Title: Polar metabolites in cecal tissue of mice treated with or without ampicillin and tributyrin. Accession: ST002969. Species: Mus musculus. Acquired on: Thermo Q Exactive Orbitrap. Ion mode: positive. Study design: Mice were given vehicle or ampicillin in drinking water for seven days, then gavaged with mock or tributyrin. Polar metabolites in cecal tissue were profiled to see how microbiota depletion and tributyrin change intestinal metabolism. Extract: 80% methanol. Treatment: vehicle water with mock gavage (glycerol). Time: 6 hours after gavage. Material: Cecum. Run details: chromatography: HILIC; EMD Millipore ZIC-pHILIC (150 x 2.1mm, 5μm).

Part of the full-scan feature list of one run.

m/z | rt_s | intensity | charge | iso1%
480.277 | 123 | 2.3e5 | - | -
716.522 | 123 | 2.3e5 | - | -
855.672 | 123 | 2.2e5 | - | -
208.170 | 125 | 5.5e5 | 1 | 14
149.023 | 125 | 5.4e5 | 1 | 11
313.273 | 125 | 3.6e5 | 1 | 23
191.143 | 125 | 3.0e5 | 1 | 15
173.133 | 125 | 2.9e5 | 1 | 17
341.305 | 125 | 2.0e5 | 1 | 21
366.373 | 125 | 1.7e5 | 1 | 26
227.164 | 125 | 1.4e5 | - | -
355.369 | 125 | 1.1e5 | - | -
385.346 | 125 | 1.0e5 | - | -
193.159 | 125 | 9.6e4 | - | -
170.154 | 125 | 9.3e4 | - | -
254.211 | 125 | 9.2e4 | - | -
383.330 | 125 | 8.0e4 | - | -
256.227 | 125 | 7.6e4 | - | -
245.175 | 125 | 7.5e4 | - | -
371.316 | 125 | 7.0e4 | - | -
263.128 | 125 | 7.0e4 | - | -
192.151 | 125 | 6.9e4 | - | -
165.091 | 125 | 6.2e4 | - | -
272.222 | 125 | 5.7e4 | - | -
518.405 | 125 | 6.6e5 | 1 | 36
645.472 | 125 | 6.4e5 | - | -
649.501 | 125 | 5.0e5 | - | -
678.331 | 125 | 5.0e5 | - | -
564.447 | 125 | 4.7e5 | - | -
542.405 | 125 | 4.0e5 | - | -
590.426 | 125 | 3.6e5 | - | -
661.538 | 125 | 3.4e5 | - | -
507.368 | 125 | 3.3e5 | - | -
798.529 | 125 | 3.3e5 | - | -
441.336 | 125 | 3.0e5 | - | -
685.203 | 125 | 2.9e5 | - | -
459.347 | 125 | 2.8e5 | - | -
489.357 | 125 | 2.7e5 | - | -
505.352 | 125 | 2.7e5 | - | -
512.415 | 125 | 2.6e5 | - | -
812.658 | 125 | 2.6e5 | - | -
439.342 | 125 | 2.6e5 | - | -
554.176 | 125 | 2.2e5 | - | -
804.590 | 125 | 2.0e5 | - | -
330.246 | 126 | 6.9e5 | 1 | 19
376.342 | 126 | 6.5e5 | 1 | 25
310.310 | 126 | 6.0e5 | 1 | 18
354.337 | 126 | 5.8e5 | 1 | 24
359.316 | 126 | 5.2e5 | 1 | 20
358.278 | 126 | 4.7e5 | 1 | 30
356.262 | 126 | 4.5e5 | 1 | 20
198.185 | 126 | 3.8e5 | 1 | 13
72.972 | 126 | 2.5e5 | - | -
309.242 | 126 | 2.5e5 | - | -
81.070 | 126 | 2.5e5 | - | -
209.177 | 126 | 2.4e5 | - | -
205.086 | 126 | 2.4e5 | - | -
323.258 | 126 | 2.3e5 | 1 | 36
95.085 | 126 | 2.2e5 | - | -
57.069 | 126 | 1.7e5 | - | -
163.148 | 126 | 1.7e5 | - | -
399.251 | 126 | 1.5e5 | - | -
430.389 | 126 | 1.4e5 | 1 | 28
334.310 | 126 | 1.3e5 | - | -
328.321 | 126 | 1.2e5 | - | -
368.316 | 126 | 1.2e5 | - | -
198.149 | 126 | 1.2e5 | - | -
211.169 | 126 | 1.1e5 | - | -
401.341 | 126 | 1.0e5 | - | -
279.159 | 126 | 1.0e5 | - | -
133.065 | 126 | 1.0e5 | - | -
216.159 | 126 | 1.0e5 | - | -
123.117 | 126 | 9.3e4 | - | -
181.159 | 126 | 8.8e4 | - | -
336.311 | 126 | 8.4e4 | - | -
414.321 | 126 | 8.0e4 | - | -
149.133 | 126 | 7.7e4 | - | -
135.117 | 126 | 6.9e4 | - | -
57.070 | 126 | 6.6e4 | - | -
388.341 | 126 | 6.3e4 | - | -
418.352 | 126 | 6.1e4 | - | -
261.221 | 126 | 6.1e4 | - | -
93.070 | 126 | 5.9e4 | - | -
147.117 | 126 | 5.7e4 | - | -
408.369 | 126 | 5.7e4 | - | -
212.201 | 126 | 5.7e4 | - | -
105.070 | 126 | 5.6e4 | - | -
770.502 | 127 | 6.3e5 | - | -
628.184 | 127 | 3.9e5 | - | -
502.374 | 127 | 3.9e5 | - | -
542.207 | 127 | 3.6e5 | - | -
504.426 | 127 | 3.4e5 | - | -
828.606 | 127 | 2.9e5 | - | -
520.421 | 127 | 2.6e5 | - | -
348.311 | 128 | 6.0e5 | 1 | 20
91.054 | 128 | 4.7e5 | 1 | 9
387.310 | 128 | 4.7e5 | 1 | 15
405.321 | 128 | 3.7e5 | 1 | 20
398.241 | 128 | 2.2e5 | - | -
397.201 | 128 | 2.2e5 | 1 | 39
107.085 | 128 | 2.0e5 | - | -
415.341 | 128 | 2.0e5 | 1 | 27
358.294 | 128 | 1.8e5 | 1 | 24
352.257 | 128 | 1.7e5 | - | -
414.215 | 128 | 1.7e5 | - | -
295.118 | 128 | 1.7e5 | - | -
326.305 | 128 | 1.7e5 | - | -
344.280 | 128 | 1.5e5 | - | -
371.279 | 128 | 1.4e5 | - | -
308.295 | 128 | 1.4e5 | 1 | 25
324.290 | 128 | 1.3e5 | - | -
64.016 | 128 | 1.1e5 | - | -
307.263 | 128 | 1.0e5 | - | -
427.357 | 128 | 9.7e4 | - | -
433.353 | 128 | 9.4e4 | - | -
437.194 | 128 | 8.2e4 | - | -
165.076 | 128 | 8.0e4 | - | -
325.237 | 128 | 7.2e4 | - | -
349.237 | 128 | 7.1e4 | - | -
282.279 | 128 | 6.9e4 | - | -
263.237 | 128 | 6.7e4 | - | -
380.337 | 128 | 5.8e4 | - | -
386.208 | 128 | 5.6e4 | - | -
223.064 | 128 | 5.4e4 | - | -
453.167 | 128 | 6.8e5 | - | -
756.588 | 128 | 3.6e5 | - | -
468.390 | 128 | 2.9e5 | - | -
357.300 | 130 | 4.1e5 | 1 | 18
375.311 | 130 | 3.6e5 | - | -
327.253 | 130 | 3.1e5 | 1 | 15
388.304 | 130 | 1.7e5 | - | -
345.264 | 130 | 1.5e5 | - | -
299.149 | 130 | 1.5e5 | - | -
367.248 | 130 | 1.1e5 | - | -
370.332 | 130 | 1.1e5 | - | -
392.338 | 130 | 8.5e4 | - | -
402.285 | 130 | 8.2e4 | - | -
304.176 | 130 | 7.9e4 | - | -
147.065 | 130 | 6.1e4 | - | -
241.180 | 130 | 6.0e4 | - | -
372.347 | 130 | 5.4e4 | - | -
395.277 | 130 | 5.3e4 | - | -
772.528 | 130 | 6.9e5 | - | -
526.431 | 130 | 2.4e5 | - | -
825.657 | 130 | 2.3e5 | - | -
351.253 | 132 | 6.7e5 | - | -
387.193 | 132 | 4.6e5 | 1 | 20
362.290 | 132 | 2.8e5 | - | -
404.220 | 132 | 2.0e5 | - | -
370.295 | 132 | 1.1e5 | - | -
300.290 | 132 | 9.0e4 | - | -
316.285 | 132 | 8.5e4 | - | -
249.206 | 132 | 8.3e4 | - | -
205.143 | 132 | 7.1e4 | - | -
350.305 | 132 | 5.7e4 | - | -
823.640 | 132 | 6.7e5 | - | -
296.258 | 133 | 2.3e5 | - | -
298.274 | 133 | 7.0e4 | - | -
294.243 | 133 | 6.9e4 | - | -
800.614 | 134 | 5.5e5 | - | -
755.576 | 134 | 4.5e5 | - | -
746.512 | 134 | 4.4e5 | - | -
773.531 | 134 | 4.0e5 | - | -
828.552 | 134 | 3.7e5 | - | -
299.258 | 135 | 1.9e5 | 1 | 22
72.973 | 135 | 1.4e5 | - | -
280.263 | 135 | 1.0e5 | - | -
820.583 | 135 | 7.1e5 | 1 | 72
729.559 | 135 | 4.5e5 | - | -
269.175 | 137 | 1.9e5 | - | -
329.269 | 137 | 1.2e5 | - | -
278.248 | 137 | 7.7e4 | - | -
347.280 | 137 | 6.1e4 | - | -
861.617 | 137 | 7.0e5 | - | -
824.578 | 137 | 5.7e5 | - | -
865.649 | 137 | 4.8e5 | - | -
781.590 | 137 | 4.6e5 | - | -
801.618 | 137 | 3.4e5 | - | -
191.164 | 139 | 5.2e5 | 1 | 12
184.073 | 139 | 2.6e5 | - | -
183.078 | 139 | 2.0e5 | - | -
316.212 | 139 | 1.9e5 | - | -
115.112 | 139 | 1.1e5 | - | -
59.049 | 139 | 1.0e5 | - | -
379.305 | 139 | 7.9e4 | - | -
235.154 | 139 | 7.6e4 | - | -
234.185 | 139 | 7.2e4 | - | -
420.296 | 139 | 6.4e4 | - | -
736.575 | 139 | 6.5e5 | - | -
798.632 | 139 | 6.5e5 | - | -
658.542 | 139 | 4.3e5 | - | -
824.652 | 139 | 4.2e5 | - | -
239.128 | 140 | 6.9e5 | 1 | 14
163.075 | 140 | 3.9e5 | 1 | 11
158.154 | 140 | 1.8e5 | - | -
280.175 | 140 | 1.3e5 | - | -
192.138 | 140 | 1.3e5 | - | -
271.227 | 140 | 1.2e5 | - | -
263.149 | 140 | 1.0e5 | - | -
224.186 | 140 | 5.7e4 | - | -
